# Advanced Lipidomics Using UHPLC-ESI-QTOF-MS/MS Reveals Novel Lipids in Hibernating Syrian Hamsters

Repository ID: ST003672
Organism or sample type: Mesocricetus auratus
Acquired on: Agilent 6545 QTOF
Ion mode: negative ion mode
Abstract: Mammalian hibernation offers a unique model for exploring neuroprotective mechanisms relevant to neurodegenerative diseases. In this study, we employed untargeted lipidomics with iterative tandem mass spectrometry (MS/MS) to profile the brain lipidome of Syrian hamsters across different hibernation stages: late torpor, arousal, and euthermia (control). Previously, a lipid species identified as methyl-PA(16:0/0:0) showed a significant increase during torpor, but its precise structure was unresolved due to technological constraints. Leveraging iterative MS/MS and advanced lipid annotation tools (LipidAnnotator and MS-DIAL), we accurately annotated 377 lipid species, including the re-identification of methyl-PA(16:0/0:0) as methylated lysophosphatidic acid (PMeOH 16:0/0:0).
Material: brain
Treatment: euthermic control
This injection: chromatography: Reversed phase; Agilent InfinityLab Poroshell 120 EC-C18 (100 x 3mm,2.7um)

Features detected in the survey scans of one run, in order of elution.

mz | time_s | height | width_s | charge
1632.117 | 573 | 1.4e3 | 7 | 1
1550.116 | 573 | 3.5e3 | 8 | 1
898.536 | 575 | 4.0e3 | 13 | -
875.528 | 575 | 2.7e3 | 11 | -
960.605 | 575 | 1.1e3 | 11 | -
848.497 | 575 | 1.5e3 | 11 | -
810.602 | 575 | 1.0e3 | 10 | -
1583.087 | 576 | 5.5e3 | 6 | 1
888.518 | 576 | 2.0e3 | 11 | -
1604.065 | 576 | 3.9e3 | 7 | 1
744.598 | 576 | 2.8e3 | 10 | 1
1036.547 | 577 | 3.5e3 | 14 | 1
1582.084 | 577 | 5.5e3 | 7 | -
899.539 | 577 | 2.0e3 | 12 | -
876.528 | 577 | 1.3e3 | 11 | 1
970.530 | 577 | 1.2e3 | 12 | -
804.619 | 577 | 9.4e2 | 10 | 1
1577.133 | 578 | 1.4e3 | 10 | -
780.574 | 578 | 1.2e3 | 9 | 1
584.293 | 578 | 1.1e3 | 12 | -
644.315 | 578 | 1.1e3 | 13 | -
889.521 | 578 | 1.0e3 | 12 | 1
897.538 | 579 | 1.4e3 | 12 | -
807.593 | 579 | 1.4e3 | 9 | -
986.621 | 579 | 3.5e3 | 9 | 1
1508.068 | 579 | 1.4e3 | 10 | 1
666.297 | 579 | 1.3e3 | 13 | -
1068.623 | 579 | 9.2e2 | 11 | 1
1118.550 | 580 | 1.5e3 | 13 | 1
1576.130 | 580 | 1.4e3 | 10 | -
894.524 | 580 | 1.1e3 | 14 | -
747.562 | 580 | 9.4e2 | 8 | -
451.328 | 580 | 1.2e3 | 121 | -
927.612 | 581 | 4.6e3 | 17 | -
988.625 | 581 | 9.4e2 | 10 | -
599.544 | 581 | 3.6e3 | 8 | 1
1009.614 | 581 | 1.8e3 | 17 | -
524.454 | 581 | 1.4e3 | 10 | -
1530.049 | 582 | 1.0e3 | 10 | 1
736.527 | 582 | 1.7e3 | 9 | 1
1090.613 | 582 | 1.2e3 | 19 | -
1008.611 | 583 | 3.0e3 | 16 | -
523.451 | 583 | 2.9e3 | 10 | -
928.614 | 583 | 1.6e3 | 15 | -
880.528 | 584 | 3.8e3 | 11 | -
812.624 | 584 | 1.7e3 | 11 | 1
398.265 | 585 | 7.6e3 | 250 | -
962.532 | 585 | 1.5e3 | 10 | -
816.555 | 585 | 3.8e3 | 11 | 1
881.532 | 586 | 2.1e3 | 11 | -
876.622 | 586 | 1.6e3 | 11 | -
805.499 | 586 | 1.0e3 | 11 | -
1032.612 | 587 | 5.7e3 | 11 | 1
654.566 | 587 | 1.3e3 | 9 | -
1115.618 | 588 | 1.6e3 | 10 | 1
909.485 | 588 | 1.2e3 | 9 | -
872.612 | 588 | 1.2e3 | 11 | -
976.613 | 588 | 1.0e3 | 20 | -
877.626 | 588 | 9.7e2 | 9 | -
399.268 | 588 | 2.3e3 | 236 | 1
1034.616 | 588 | 1.5e3 | 11 | 1
972.590 | 588 | 9.5e2 | 11 | 1
1114.614 | 589 | 2.2e3 | 11 | -
1196.617 | 590 | 9.0e2 | 11 | 1
756.598 | 592 | 2.9e3 | 10 | 1
912.533 | 592 | 1.1e3 | 11 | -
808.590 | 592 | 9.0e2 | 25 | 1
830.530 | 592 | 2.0e3 | 10 | -
892.528 | 592 | 1.3e3 | 22 | -
816.618 | 592 | 1.3e3 | 10 | 1
806.528 | 593 | 1.4e3 | 10 | 1
770.613 | 593 | 9.9e2 | 24 | -
724.528 | 593 | 5.1e3 | 10 | 1
806.589 | 593 | 2.3e3 | 13 | -
895.622 | 594 | 2.0e3 | 12 | -
831.532 | 594 | 1.3e3 | 8 | -
387.025 | 594 | 1.6e3 | 16 | -
511.016 | 594 | 1.2e3 | 11 | -
519.287 | 594 | 1.1e3 | 18 | -
593.020 | 594 | 9.0e2 | 9 | -
149.978 | 595 | 1.2e3 | 18 | -
791.627 | 595 | 8.0e3 | 10 | 1
595.541 | 595 | 3.8e3 | 24 | -
305.022 | 595 | 1.5e3 | 15 | -
347.010 | 596 | 1.6e3 | 12 | -
521.274 | 596 | 1.4e3 | 17 | 1
147.004 | 596 | 1.3e3 | 18 | -
517.297 | 596 | 1.2e3 | 10 | -
894.615 | 597 | 3.0e3 | 18 | -
873.629 | 597 | 1.7e3 | 12 | -
596.544 | 597 | 1.6e3 | 22 | 1
955.633 | 597 | 9.4e2 | 10 | 1
874.632 | 597 | 1.9e3 | 14 | -
469.026 | 597 | 1.2e3 | 13 | -
642.299 | 598 | 1.0e3 | 10 | -
906.544 | 598 | 7.5e3 | 10 | 1
988.547 | 599 | 3.1e3 | 11 | 1
1070.550 | 599 | 1.7e3 | 10 | 1
664.281 | 599 | 1.6e3 | 13 | -
724.302 | 599 | 9.8e2 | 9 | -
821.590 | 599 | 9.4e2 | 12 | -
800.497 | 599 | 9.4e2 | 11 | 1
773.578 | 600 | 2.2e3 | 12 | -
827.522 | 600 | 1.4e3 | 11 | -
875.635 | 600 | 1.0e3 | 12 | -
908.550 | 600 | 1.1e3 | 13 | 1
715.527 | 601 | 2.0e3 | 14 | -
746.284 | 601 | 9.1e2 | 14 | -
823.560 | 601 | 5.0e3 | 9 | -
582.278 | 602 | 9.2e2 | 12 | -
1533.068 | 602 | 1.5e3 | 8 | -
825.501 | 602 | 1.1e3 | 12 | -
736.527 | 603 | 4.4e3 | 11 | -
584.293 | 603 | 2.0e3 | 16 | -
875.540 | 603 | 2.0e3 | 15 | -
698.571 | 603 | 1.5e3 | 10 | 1
614.519 | 603 | 1.2e3 | 12 | -
851.528 | 603 | 2.9e3 | 15 | 1
1510.082 | 604 | 1.8e3 | 9 | 1
664.513 | 604 | 1.5e3 | 13 | 1
1532.065 | 604 | 1.5e3 | 8 | -
292.202 | 604 | 1.1e3 | 19 | -
636.539 | 604 | 1.2e3 | 9 | -
737.531 | 605 | 2.2e3 | 10 | -
1558.071 | 605 | 1.7e3 | 9 | -
1638.068 | 605 | 9.2e2 | 9 | -
824.497 | 605 | 1.7e3 | 11 | -
874.537 | 606 | 4.2e3 | 14 | -
1534.082 | 606 | 4.2e3 | 9 | 1
712.528 | 606 | 1.3e3 | 17 | -
1014.551 | 606 | 1.2e3 | 20 | -
586.496 | 606 | 9.4e2 | 14 | -
1556.065 | 606 | 3.5e3 | 8 | 1
613.515 | 606 | 3.3e3 | 12 | -
550.519 | 606 | 2.7e3 | 9 | 1
870.522 | 606 | 1.5e3 | 13 | -
1012.547 | 607 | 5.4e3 | 15 | -
864.518 | 607 | 2.2e3 | 12 | 1
756.554 | 607 | 1.2e3 | 14 | 1
904.618 | 608 | 3.7e3 | 12 | 1
865.612 | 608 | 1.6e3 | 9 | -
278.186 | 608 | 1.3e3 | 17 | -
726.317 | 608 | 1.2e3 | 16 | -
970.536 | 608 | 1.2e3 | 16 | -
946.532 | 608 | 1.1e3 | 19 | -
970.626 | 609 | 6.9e3 | 11 | 1
774.544 | 609 | 4.8e3 | 14 | -
1013.550 | 609 | 3.6e3 | 14 | -
1052.628 | 609 | 1.6e3 | 12 | 1
912.498 | 609 | 1.0e3 | 17 | 1
886.495 | 609 | 1.2e3 | 13 | 1
850.574 | 610 | 4.8e3 | 7 | 1
1094.550 | 610 | 2.7e3 | 16 | 1
644.314 | 610 | 1.5e3 | 15 | -
956.540 | 610 | 1.4e3 | 17 | 1
185.081 | 610 | 1.0e3 | 47 | -
775.546 | 610 | 2.4e3 | 15 | 1
794.612 | 610 | 2.4e3 | 8 | 1
666.296 | 610 | 1.9e3 | 17 | -
770.562 | 610 | 1.4e3 | 17 | -
636.554 | 610 | 1.3e3 | 6 | 1
860.553 | 610 | 9.4e2 | 9 | 1
814.619 | 611 | 7.3e3 | 8 | 1
751.547 | 611 | 3.7e3 | 17 | 1
765.583 | 611 | 2.3e3 | 9 | -
642.566 | 611 | 1.7e3 | 10 | -
512.352 | 611 | 1.4e3 | 177 | -
748.299 | 611 | 1.2e3 | 16 | -
309.172 | 611 | 1.1e3 | 24 | -
843.600 | 611 | 1.2e3 | 10 | -
775.610 | 611 | 9.5e2 | 16 | -
808.321 | 611 | 9.1e2 | 14 | -
813.622 | 612 | 1.8e3 | 9 | -
764.580 | 612 | 4.9e3 | 8 | -
728.603 | 612 | 4.1e3 | 10 | 1
790.631 | 612 | 2.5e3 | 9 | -
640.551 | 612 | 1.1e3 | 9 | 1
1038.543 | 612 | 9.6e2 | 21 | -
842.596 | 613 | 2.7e3 | 9 | -
750.543 | 613 | 7.1e3 | 17 | -
782.569 | 613 | 2.4e3 | 10 | 1
804.630 | 613 | 1.2e3 | 9 | -
871.626 | 613 | 1.2e3 | 20 | -
832.547 | 614 | 1.6e3 | 15 | -
580.530 | 614 | 1.4e3 | 10 | 1
870.623 | 615 | 2.3e3 | 14 | -
825.619 | 615 | 1.3e3 | 14 | 1
803.627 | 615 | 1.8e3 | 11 | -
833.551 | 615 | 9.8e2 | 15 | -
643.526 | 615 | 9.3e2 | 11 | -
624.556 | 616 | 4.7e3 | 16 | 1
824.616 | 617 | 2.3e3 | 13 | -
627.530 | 617 | 9.9e2 | 12 | 1
517.297 | 618 | 1.2e3 | 16 | -
180.939 | 618 | 9.5e2 | 41 | -
793.557 | 619 | 3.7e3 | 16 | -
776.580 | 619 | 3.3e3 | 11 | 1
675.021 | 619 | 9.6e2 | 25 | -
875.569 | 619 | 9.3e2 | 9 | -
806.591 | 620 | 5.6e3 | 10 | 1
